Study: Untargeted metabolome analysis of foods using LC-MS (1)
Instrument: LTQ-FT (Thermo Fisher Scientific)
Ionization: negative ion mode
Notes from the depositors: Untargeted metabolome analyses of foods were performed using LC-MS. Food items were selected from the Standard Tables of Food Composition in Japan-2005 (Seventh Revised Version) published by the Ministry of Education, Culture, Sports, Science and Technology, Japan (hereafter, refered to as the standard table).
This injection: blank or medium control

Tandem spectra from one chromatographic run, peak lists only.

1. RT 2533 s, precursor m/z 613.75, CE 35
346.42 (0.44); 359.07 (0.34); 481.27 (0.21); 483.23 (0.36); 500.26 (0.23); 512.75 (0.08); 544.87 (0.15); 546.49 (0.17); 550.02 (0.23); 564.79 (0.19); 567.87 (0.66); 568.78 (0.62); 569.82 (0.29); 591.84 (0.27); 595.37 (1.00); 596.01 (0.89)

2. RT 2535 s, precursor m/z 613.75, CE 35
371.52 (0.15); 434.03 (0.22); 442.01 (0.23); 458.10 (0.13); 469.89 (0.17); 483.98 (0.24); 496.71 (0.12); 516.46 (0.34); 528.24 (0.10); 543.87 (0.27); 549.63 (0.36); 552.96 (0.31); 565.97 (0.14); 566.98 (1.00); 567.84 (0.65); 568.92 (0.67); 569.97 (0.52); 571.98 (0.30); 583.96 (0.38); 594.89 (0.88); 595.99 (0.27)

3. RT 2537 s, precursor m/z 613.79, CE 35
231.16 (0.14); 351.16 (0.44); 411.39 (0.23); 496.27 (0.11); 523.19 (0.14); 567.09 (0.14); 568.03 (0.12); 570.46 (0.21); 571.87 (0.27); 577.26 (0.56); 584.01 (0.20); 592.30 (0.29); 595.34 (1.00); 596.12 (0.93); 604.55 (0.39); 614.17 (0.08)

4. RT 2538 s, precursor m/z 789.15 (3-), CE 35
1979.36 (1.00)

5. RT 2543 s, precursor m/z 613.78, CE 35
329.35 (0.35); 408.12 (0.08); 472.70 (0.24); 505.12 (0.11); 515.27 (0.11); 532.20 (0.14); 539.08 (0.07); 545.00 (0.16); 550.11 (0.24); 554.70 (0.26); 558.91 (0.12); 566.77 (0.31); 567.73 (0.17); 568.80 (0.16); 570.86 (0.10); 582.41 (1.00); 585.61 (0.11); 587.07 (0.18); 589.75 (0.30); 591.95 (0.40); 613.74 (0.14)

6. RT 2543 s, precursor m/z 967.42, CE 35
774.84 (0.13); 894.00 (0.09); 923.03 (0.08); 957.77 (1.00)

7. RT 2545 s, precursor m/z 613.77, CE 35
313.14 (0.22); 328.81 (0.33); 424.88 (0.23); 451.23 (0.35); 480.22 (0.25); 517.49 (0.19); 522.78 (0.25); 524.88 (0.21); 545.85 (0.36); 548.73 (0.83); 560.55 (0.24); 567.19 (0.56); 567.83 (0.63); 581.17 (0.86); 583.58 (0.28); 586.34 (0.52); 590.52 (0.17); 592.38 (0.41); 593.21 (0.80); 595.20 (1.00); 595.90 (0.64); 605.70 (0.26)

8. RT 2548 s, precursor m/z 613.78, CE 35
425.15 (0.18); 466.04 (0.13); 469.08 (0.18); 494.96 (0.12); 497.04 (0.07); 508.78 (0.11); 518.04 (0.14); 539.05 (0.38); 545.29 (0.08); 548.05 (0.37); 556.28 (0.32); 566.89 (0.46); 567.59 (1.00); 568.22 (0.14); 569.17 (0.24); 570.22 (0.10); 581.95 (0.08); 590.22 (0.69); 592.46 (0.81); 594.93 (0.58); 596.03 (0.88)

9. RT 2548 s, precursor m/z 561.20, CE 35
431.30 (0.04); 459.32 (0.05); 471.21 (0.17); 473.28 (0.12); 488.62 (0.14); 497.01 (0.13); 501.88 (0.12); 504.24 (0.25); 511.22 (0.10); 515.04 (1.00); 516.01 (0.26); 516.91 (0.10); 519.03 (0.13); 538.93 (0.16); 542.83 (0.53); 543.56 (0.13); 551.89 (0.10)

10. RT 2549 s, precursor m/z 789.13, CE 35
422.28 (0.05); 729.03 (0.06); 732.02 (0.36); 742.81 (0.61); 751.95 (0.12); 761.60 (0.08); 766.38 (0.11); 770.66 (0.34); 771.35 (1.00)

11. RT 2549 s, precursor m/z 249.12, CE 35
137.05 (0.07); 187.11 (0.14); 213.07 (0.06); 214.95 (0.05); 231.15 (1.00); 233.05 (0.03)

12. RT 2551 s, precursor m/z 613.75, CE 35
411.04 (0.09); 429.18 (0.08); 458.38 (0.09); 491.19 (0.16); 499.77 (0.23); 519.49 (0.13); 521.27 (0.19); 534.19 (0.12); 545.88 (0.13); 546.67 (0.18); 555.59 (0.35); 557.12 (0.11); 567.20 (1.00); 568.26 (0.32); 569.83 (0.13); 576.46 (0.09); 580.27 (0.16); 587.04 (0.29); 594.95 (0.42); 596.13 (0.73); 604.59 (0.29); 605.93 (0.42)
